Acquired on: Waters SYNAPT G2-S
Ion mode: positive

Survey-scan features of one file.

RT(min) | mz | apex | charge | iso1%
3.61 | 247.023 | 4.0e3 | - | -
3.63 | 228.054 | 3.8e4 | 1 | 11
3.63 | 390.179 | 3.1e4 | - | -
3.63 | 247.085 | 2.8e4 | - | -
3.63 | 264.075 | 2.4e4 | - | -
3.63 | 195.086 | 1.7e4 | - | -
3.63 | 313.027 | 1.5e4 | - | -
3.63 | 213.097 | 1.1e4 | - | -
3.63 | 328.999 | 1.1e4 | - | -
3.63 | 335.059 | 8.0e3 | - | -
3.63 | 337.056 | 7.7e3 | - | -
3.63 | 227.036 | 7.5e3 | - | -
3.63 | 291.049 | 7.3e3 | - | -
3.63 | 289.053 | 6.2e3 | - | -
3.63 | 359.032 | 6.1e3 | - | -
3.63 | 401.183 | 5.6e3 | - | -
3.63 | 233.068 | 5.5e3 | - | -
3.63 | 213.079 | 4.8e3 | - | -
3.63 | 281.044 | 3.8e3 | - | -
3.63 | 309.060 | 3.8e3 | - | -
3.65 | 180.102 | 1.7e4 | - | -
3.65 | 307.115 | 1.1e4 | - | -
3.65 | 183.033 | 9.7e3 | - | -
3.65 | 299.080 | 8.5e3 | - | -
3.65 | 257.069 | 7.3e3 | - | -
3.65 | 341.156 | 4.8e3 | - | -
3.65 | 237.079 | 4.4e3 | - | -
3.65 | 194.998 | 4.0e3 | - | -
3.67 | 119.086 | 1.0e4 | - | -
3.67 | 147.080 | 7.4e3 | - | -
3.67 | 235.018 | 6.0e3 | - | -
3.67 | 192.979 | 4.6e3 | - | -
3.67 | 334.222 | 4.6e3 | - | -
3.67 | 184.072 | 3.9e3 | - | -
3.68 | 148.039 | 2.1e4 | - | -
3.68 | 305.026 | 6.7e3 | - | -
3.68 | 285.181 | 5.6e3 | - | -
3.68 | 167.917 | 3.5e3 | - | -
3.70 | 337.161 | 4.3e3 | - | -
3.72 | 415.252 | 3.5e4 | - | -
3.72 | 432.279 | 2.1e4 | - | -
3.72 | 209.048 | 1.9e4 | - | -
3.72 | 227.058 | 9.9e3 | - | -
3.72 | 193.053 | 9.0e3 | - | -
3.72 | 255.054 | 8.4e3 | - | -
3.72 | 215.086 | 4.3e3 | - | -
3.72 | 277.099 | 4.2e3 | - | -
3.75 | 220.064 | 3.9e4 | - | -
3.75 | 409.182 | 3.0e4 | - | -
3.75 | 213.043 | 2.5e4 | - | -
3.75 | 109.101 | 2.2e4 | - | -
3.75 | 196.028 | 1.4e4 | - | -
3.75 | 195.033 | 1.2e4 | - | -
3.75 | 451.214 | 1.2e4 | - | -
3.75 | 281.069 | 1.1e4 | - | -
3.75 | 174.058 | 1.0e4 | - | -
3.75 | 231.054 | 9.6e3 | - | -
3.75 | 113.987 | 9.6e3 | - | -
3.75 | 511.271 | 7.7e3 | - | -
3.75 | 513.231 | 7.1e3 | 1 | 36
3.75 | 467.188 | 4.8e3 | - | -
3.75 | 145.991 | 4.5e3 | - | -
3.75 | 285.101 | 4.2e3 | - | -
3.76 | 177.055 | 4.2e4 | - | -
3.76 | 377.177 | 2.6e4 | - | -
3.76 | 497.255 | 2.1e4 | 1 | 28
3.76 | 269.033 | 1.4e4 | - | -
3.76 | 194.057 | 1.3e4 | - | -
3.76 | 393.151 | 8.2e3 | - | -
3.76 | 158.062 | 7.4e3 | - | -
3.76 | 287.042 | 6.1e3 | - | -
3.76 | 479.245 | 5.6e3 | - | -
3.76 | 215.059 | 5.5e3 | - | -
3.76 | 267.090 | 5.3e3 | - | -
3.76 | 172.010 | 4.4e3 | - | -
3.78 | 293.080 | 2.1e4 | - | -
3.78 | 335.091 | 2.0e4 | - | -
3.78 | 291.101 | 1.6e4 | - | -
3.78 | 319.126 | 1.2e4 | - | -
3.78 | 493.280 | 1.0e4 | - | -
3.78 | 223.064 | 1.0e4 | - | -
3.78 | 197.048 | 9.1e3 | - | -
3.78 | 326.196 | 8.9e3 | - | -
3.78 | 241.075 | 8.6e3 | - | -
3.78 | 373.119 | 7.8e3 | - | -
3.78 | 231.080 | 4.3e3 | - | -
3.78 | 273.099 | 4.0e3 | - | -
3.78 | 333.187 | 3.5e3 | - | -
3.80 | 162.055 | 4.6e4 | - | -
3.80 | 327.201 | 1.7e4 | - | -
3.80 | 265.037 | 6.1e3 | - | -
3.81 | 181.053 | 1.1e4 | - | -
3.81 | 199.064 | 1.1e4 | - | -
3.81 | 217.074 | 4.0e3 | - | -
3.81 | 257.069 | 3.9e3 | - | -
3.83 | 252.120 | 6.2e4 | 1 | 14
3.83 | 268.085 | 5.7e4 | 1 | 15
3.83 | 286.096 | 1.8e4 | - | -
3.83 | 272.107 | 1.2e4 | - | -
3.83 | 224.095 | 1.1e4 | - | -
3.83 | 398.043 | 8.4e3 | - | -
3.83 | 218.012 | 7.1e3 | - | -
3.83 | 274.102 | 6.8e3 | - | -
3.83 | 254.097 | 6.2e3 | - | -
3.83 | 330.226 | 5.8e3 | - | -
3.83 | 415.032 | 4.1e3 | - | -
3.83 | 403.089 | 3.7e3 | - | -
3.83 | 244.918 | 3.5e3 | - | -
3.85 | 357.151 | 3.0e4 | 1 | 18
3.85 | 556.765 | 2.0e4 | 2 | 55
3.85 | 249.044 | 8.1e3 | - | -
3.85 | 253.038 | 4.6e3 | - | -
3.85 | 195.099 | 4.3e3 | - | -
3.87 | 229.074 | 4.8e4 | - | -
3.87 | 246.064 | 1.6e4 | - | -
3.87 | 247.085 | 7.3e3 | - | -
3.87 | 246.044 | 5.0e3 | - | -
3.87 | 201.079 | 3.9e3 | - | -
3.87 | 183.069 | 3.8e3 | - | -
3.88 | 264.090 | 7.2e4 | - | -
3.88 | 248.126 | 2.2e4 | - | -
3.88 | 282.101 | 1.9e4 | - | -
3.88 | 220.100 | 1.7e4 | - | -
3.88 | 207.065 | 1.4e4 | - | -
3.88 | 266.136 | 1.2e4 | - | -
3.88 | 209.048 | 1.1e4 | - | -
3.88 | 109.101 | 8.6e3 | - | -
3.88 | 325.175 | 5.1e3 | - | -
3.88 | 239.087 | 4.7e3 | - | -
3.88 | 296.080 | 3.5e3 | - | -
3.90 | 344.206 | 1.8e4 | 1 | 19
3.90 | 343.185 | 1.8e4 | - | -
3.90 | 599.035 | 8.1e3 | 2 | 37
3.90 | 255.054 | 7.8e3 | - | -
3.90 | 354.068 | 6.3e3 | - | -
3.90 | 227.118 | 6.0e3 | - | -
3.90 | 179.037 | 4.5e3 | - | -
3.90 | 548.755 | 3.9e3 | 2 | 65
3.92 | 598.785 | 7.7e3 | 2 | 98
3.92 | 280.085 | 5.5e3 | - | -
3.92 | 387.094 | 4.5e3 | - | -
3.92 | 327.073 | 3.9e3 | - | -
3.92 | 252.907 | 3.5e3 | - | -
3.93 | 238.886 | 4.7e3 | - | -
3.93 | 286.931 | 4.3e3 | - | -
3.93 | 269.171 | 3.6e3 | - | -
3.93 | 220.873 | 3.5e3 | - | -
3.95 | 475.324 | 2.7e4 | - | -
3.95 | 255.090 | 9.3e3 | - | -
3.95 | 216.941 | 6.6e3 | - | -
3.97 | 607.289 | 7.0e4 | 2 | 68
3.97 | 476.305 | 5.4e4 | - | -
3.97 | 459.278 | 4.5e4 | - | -
3.97 | 541.281 | 2.4e4 | 1 | 26
3.97 | 999.438 | 2.1e4 | 1 | 52
3.97 | 187.144 | 1.8e4 | 1 | 11
3.97 | 500.224 | 1.7e4 | 2 | 52
3.97 | 555.296 | 1.3e4 | - | -
3.97 | 249.116 | 1.1e4 | - | -
3.97 | 355.172 | 9.6e3 | - | -
3.97 | 598.778 | 9.4e3 | - | -
3.97 | 557.255 | 8.8e3 | 1 | 48
3.97 | 519.197 | 7.7e3 | 2 | 62
3.97 | 626.263 | 7.4e3 | 2 | 46
3.97 | 389.113 | 6.4e3 | - | -
3.97 | 424.158 | 4.5e3 | - | -
3.97 | 215.139 | 3.9e3 | - | -
3.97 | 536.326 | 3.5e3 | - | -
3.99 | 456.154 | 1.9e4 | - | -
3.99 | 495.239 | 1.9e4 | 1 | 24
3.99 | 440.188 | 1.2e4 | - | -
3.99 | 523.270 | 6.7e3 | - | -
3.99 | 221.012 | 5.3e3 | - | -
3.99 | 179.000 | 4.7e3 | - | -
3.99 | 277.096 | 4.5e3 | - | -
4.00 | 144.044 | 6.4e4 | - | -
4.00 | 200.001 | 2.6e4 | 1 | 14
4.00 | 218.012 | 1.7e4 | - | -
4.00 | 357.151 | 1.3e4 | - | -
4.00 | 236.023 | 1.2e4 | - | -
4.00 | 118.065 | 9.1e3 | - | -
4.00 | 373.116 | 7.5e3 | - | -
4.00 | 245.048 | 6.1e3 | - | -
4.00 | 253.074 | 5.4e3 | - | -
4.00 | 247.044 | 3.6e3 | - | -
4.02 | 313.198 | 3.2e4 | - | -
4.02 | 223.064 | 3.1e4 | - | -
4.02 | 556.298 | 1.7e4 | - | -
4.02 | 241.074 | 1.5e4 | - | -
4.02 | 295.078 | 1.5e4 | - | -
4.02 | 441.141 | 1.5e4 | - | -
4.02 | 333.024 | 1.3e4 | - | -
4.02 | 226.075 | 1.2e4 | - | -
4.02 | 244.085 | 6.8e3 | - | -
4.02 | 425.178 | 3.9e3 | - | -
4.02 | 309.167 | 3.8e3 | - | -
4.04 | 202.122 | 1.5e4 | - | -
4.04 | 400.109 | 1.3e4 | - | -
4.04 | 613.810 | 9.8e3 | - | -
4.04 | 423.198 | 5.2e3 | - | -
4.04 | 252.156 | 5.1e3 | - | -
4.04 | 174.091 | 4.3e3 | - | -
4.04 | 263.139 | 4.1e3 | - | -
4.04 | 317.156 | 3.6e3 | - | -
4.05 | 211.064 | 7.6e4 | 1 | 8
4.05 | 195.069 | 4.5e4 | - | -
4.05 | 421.204 | 4.4e4 | - | -
4.05 | 229.074 | 3.6e4 | 1 | 13
4.05 | 369.151 | 2.6e4 | - | -
4.05 | 215.086 | 2.5e4 | - | -
4.05 | 213.079 | 2.4e4 | - | -
4.05 | 153.022 | 2.2e4 | - | -
4.05 | 275.079 | 2.2e4 | - | -
4.05 | 437.177 | 1.8e4 | - | -
4.05 | 341.022 | 1.3e4 | 1 | 14
4.05 | 239.059 | 1.1e4 | - | -
4.05 | 231.089 | 8.3e3 | - | -
4.05 | 227.036 | 8.2e3 | - | -
4.05 | 241.104 | 7.3e3 | - | -
4.05 | 233.095 | 7.0e3 | - | -
4.05 | 197.075 | 6.9e3 | - | -
4.05 | 247.085 | 6.7e3 | - | -
4.05 | 293.063 | 6.7e3 | - | -
4.05 | 397.020 | 6.4e3 | - | -
4.05 | 319.045 | 5.9e3 | - | -
4.05 | 255.089 | 5.6e3 | - | -
4.05 | 268.062 | 5.4e3 | - | -
4.05 | 252.090 | 5.2e3 | - | -
4.05 | 243.080 | 4.9e3 | - | -
4.05 | 317.049 | 4.9e3 | - | -
4.05 | 236.094 | 4.8e3 | - | -
4.05 | 264.120 | 4.5e3 | - | -
4.05 | 201.086 | 4.3e3 | - | -
4.05 | 395.025 | 4.0e3 | - | -
4.05 | 139.007 | 3.9e3 | - | -
4.05 | 321.058 | 3.7e3 | - | -
4.08 | 264.090 | 1.9e4 | - | -
4.08 | 171.033 | 1.8e4 | - | -
4.08 | 189.043 | 1.3e4 | - | -
4.08 | 194.049 | 5.6e3 | - | -
4.08 | 207.054 | 5.0e3 | - | -
4.08 | 201.124 | 3.5e3 | - | -
4.08 | 251.022 | 3.5e3 | - | -
4.10 | 282.980 | 1.3e4 | - | -
4.10 | 264.054 | 1.1e4 | - | -
4.10 | 282.101 | 9.5e3 | - | -
4.10 | 199.996 | 6.6e3 | - | -
4.10 | 266.136 | 6.3e3 | - | -
4.10 | 224.060 | 6.2e3 | - | -
4.10 | 377.213 | 4.3e3 | - | -
4.10 | 198.079 | 4.1e3 | - | -
4.12 | 191.118 | 2.3e4 | - | -
4.12 | 438.238 | 2.0e4 | - | -
4.12 | 193.053 | 7.3e3 | - | -
4.12 | 323.122 | 4.2e3 | - | -
4.12 | 242.070 | 3.7e3 | - | -
4.13 | 205.054 | 4.7e3 | - | -
4.13 | 148.977 | 4.2e3 | - | -
4.13 | 180.959 | 4.1e3 | - | -
4.13 | 285.100 | 3.7e3 | - | -
4.15 | 585.265 | 3.0e4 | - | -
4.17 | 229.141 | 2.2e4 | - | -
4.17 | 599.320 | 1.5e4 | - | -
4.17 | 580.352 | 4.4e3 | - | -
4.17 | 583.271 | 3.8e3 | - | -
4.19 | 585.307 | 2.3e4 | 1 | 30
4.19 | 601.281 | 1.0e4 | - | -
4.19 | 130.966 | 8.2e3 | - | -
4.19 | 208.943 | 5.0e3 | - | -
4.20 | 520.331 | 6.4e4 | - | -
4.20 | 503.305 | 3.7e4 | - | -
4.20 | 309.102 | 7.3e3 | - | -
4.20 | 567.297 | 5.9e3 | 1 | 33
4.20 | 290.075 | 3.5e3 | - | -
4.22 | 319.059 | 5.2e4 | - | -
4.22 | 550.280 | 5.1e4 | 3 | 87
4.22 | 118.065 | 4.5e4 | - | -
4.22 | 285.054 | 4.3e4 | - | -
4.22 | 236.059 | 4.3e4 | - | -
4.22 | 204.060 | 4.3e4 | 1 | 12
4.22 | 222.070 | 4.0e4 | - | -
4.22 | 280.048 | 3.2e4 | - | -
4.22 | 373.985 | 3.1e4 | 1 | 21
4.22 | 130.065 | 2.3e4 | - | -
4.22 | 252.159 | 2.0e4 | - | -
4.22 | 257.036 | 1.9e4 | - | -
4.22 | 371.166 | 1.8e4 | 1 | 20
4.22 | 232.054 | 1.8e4 | - | -
4.22 | 291.072 | 1.6e4 | - | -
4.22 | 539.265 | 1.5e4 | 1 | 31
4.22 | 224.066 | 1.5e4 | - | -
4.22 | 245.086 | 1.5e4 | - | -
4.22 | 326.026 | 1.4e4 | - | -
4.22 | 491.252 | 1.3e4 | 2 | 44
4.22 | 289.075 | 1.3e4 | - | -
4.22 | 304.060 | 1.3e4 | - | -
4.22 | 266.060 | 1.1e4 | - | -
4.22 | 246.042 | 1.0e4 | - | -
4.22 | 241.065 | 9.5e3 | - | -
4.22 | 253.033 | 9.1e3 | - | -
4.22 | 350.012 | 8.7e3 | - | -
4.22 | 247.082 | 8.4e3 | - | -
4.22 | 390.976 | 8.4e3 | - | -
4.22 | 352.008 | 7.6e3 | - | -
4.22 | 259.075 | 7.6e3 | - | -
4.22 | 389.957 | 7.2e3 | - | -
4.22 | 555.248 | 7.1e3 | 1 | 49
4.22 | 268.056 | 6.9e3 | - | -
4.22 | 391.995 | 6.6e3 | - | -
4.22 | 429.984 | 5.7e3 | - | -
4.22 | 254.070 | 5.6e3 | - | -
4.22 | 427.989 | 5.5e3 | - | -
4.22 | 144.081 | 5.2e3 | - | -
4.22 | 328.022 | 4.8e3 | - | -
4.22 | 173.025 | 4.3e3 | - | -
4.24 | 453.342 | 7.0e4 | 1 | 26
4.24 | 311.182 | 5.2e3 | - | -
4.24 | 398.093 | 5.0e3 | - | -
4.24 | 416.103 | 3.6e3 | - | -
4.25 | 246.149 | 1.7e4 | - | -
4.25 | 547.794 | 6.1e3 | 2 | 73
4.27 | 287.146 | 7.5e4 | 1 | 13
4.27 | 355.172 | 3.2e4 | - | -
4.27 | 401.111 | 2.2e4 | - | -
4.27 | 389.111 | 1.8e4 | - | -
4.27 | 303.111 | 1.4e4 | - | -
4.27 | 385.145 | 1.2e4 | - | -
4.27 | 233.096 | 1.2e4 | - | -
4.27 | 134.096 | 1.1e4 | - | -
4.27 | 325.097 | 8.0e3 | - | -
4.27 | 213.079 | 5.6e3 | - | -
4.29 | 214.075 | 2.3e4 | - | -
4.29 | 113.986 | 1.7e4 | - | -
4.29 | 343.172 | 1.0e4 | - | -
4.29 | 150.007 | 1.0e4 | - | -
4.29 | 238.075 | 8.9e3 | - | -
4.29 | 131.997 | 8.3e3 | - | -
4.29 | 196.028 | 5.8e3 | - | -
4.29 | 155.013 | 4.1e3 | - | -
4.29 | 250.095 | 4.1e3 | - | -
4.29 | 168.018 | 3.5e3 | - | -
4.31 | 573.959 | 2.8e4 | 3 | 87
4.31 | 526.770 | 1.1e4 | 2 | 71
4.31 | 283.039 | 9.9e3 | - | -
4.31 | 142.065 | 6.6e3 | - | -
4.31 | 161.096 | 6.3e3 | - | -
4.31 | 115.055 | 6.1e3 | - | -
4.31 | 583.311 | 5.9e3 | - | -
4.31 | 483.256 | 3.6e3 | - | -
4.32 | 465.229 | 6.2e4 | 1 | 21
4.32 | 481.203 | 2.2e4 | - | -
4.32 | 273.167 | 9.8e3 | - | -
4.32 | 369.151 | 8.9e3 | - | -
4.32 | 265.074 | 3.6e3 | - | -
4.34 | 453.978 | 1.5e4 | - | -
4.34 | 453.728 | 1.4e4 | 2 | 53
4.34 | 604.634 | 1.0e4 | 3 | 105
4.34 | 451.250 | 8.7e3 | - | -
4.34 | 241.074 | 7.0e3 | - | -
4.34 | 292.074 | 6.2e3 | - | -
4.34 | 309.130 | 5.7e3 | - | -
4.34 | 258.064 | 3.5e3 | - | -
4.34 | 131.086 | 3.5e3 | - | -
4.36 | 643.348 | 1.1e4 | - | -
4.36 | 312.216 | 5.8e3 | - | -
4.36 | 421.240 | 3.5e3 | - | -
4.37 | 243.054 | 3.0e4 | - | -
4.37 | 346.221 | 2.8e4 | - | -
4.37 | 629.333 | 2.2e4 | 1 | 30
4.37 | 426.174 | 1.5e4 | - | -
4.37 | 207.032 | 1.4e4 | - | -
4.37 | 308.995 | 1.2e4 | - | -
4.37 | 181.053 | 9.4e3 | - | -
4.37 | 645.308 | 8.1e3 | - | -
4.37 | 280.085 | 6.5e3 | - | -
4.37 | 307.042 | 6.4e3 | - | -
4.37 | 179.038 | 5.9e3 | - | -
4.37 | 199.064 | 5.5e3 | - | -
4.37 | 261.064 | 5.1e3 | - | -
4.37 | 327.006 | 4.7e3 | - | -
4.39 | 564.357 | 5.3e4 | - | -
4.39 | 611.323 | 5.7e3 | 1 | 40
4.42 | 471.487 | 1.1e4 | - | -
4.42 | 240.925 | 1.1e4 | - | -
4.42 | 198.000 | 1.0e4 | - | -
4.42 | 471.738 | 1.0e4 | - | -
4.42 | 257.966 | 5.9e3 | - | -
4.42 | 628.647 | 5.7e3 | - | -
4.42 | 347.204 | 4.4e3 | - | -
4.44 | 174.091 | 2.9e4 | - | -
4.44 | 190.122 | 2.2e4 | - | -
4.44 | 583.291 | 2.1e4 | - | -
4.44 | 270.079 | 1.9e4 | 1 | 20
4.44 | 234.149 | 1.6e4 | - | -
4.44 | 401.111 | 1.0e4 | - | -
4.44 | 145.089 | 7.5e3 | - | -
4.44 | 188.107 | 6.7e3 | - | -
4.44 | 173.083 | 6.6e3 | - | -
4.44 | 599.266 | 6.0e3 | - | -
4.44 | 214.017 | 5.2e3 | - | -
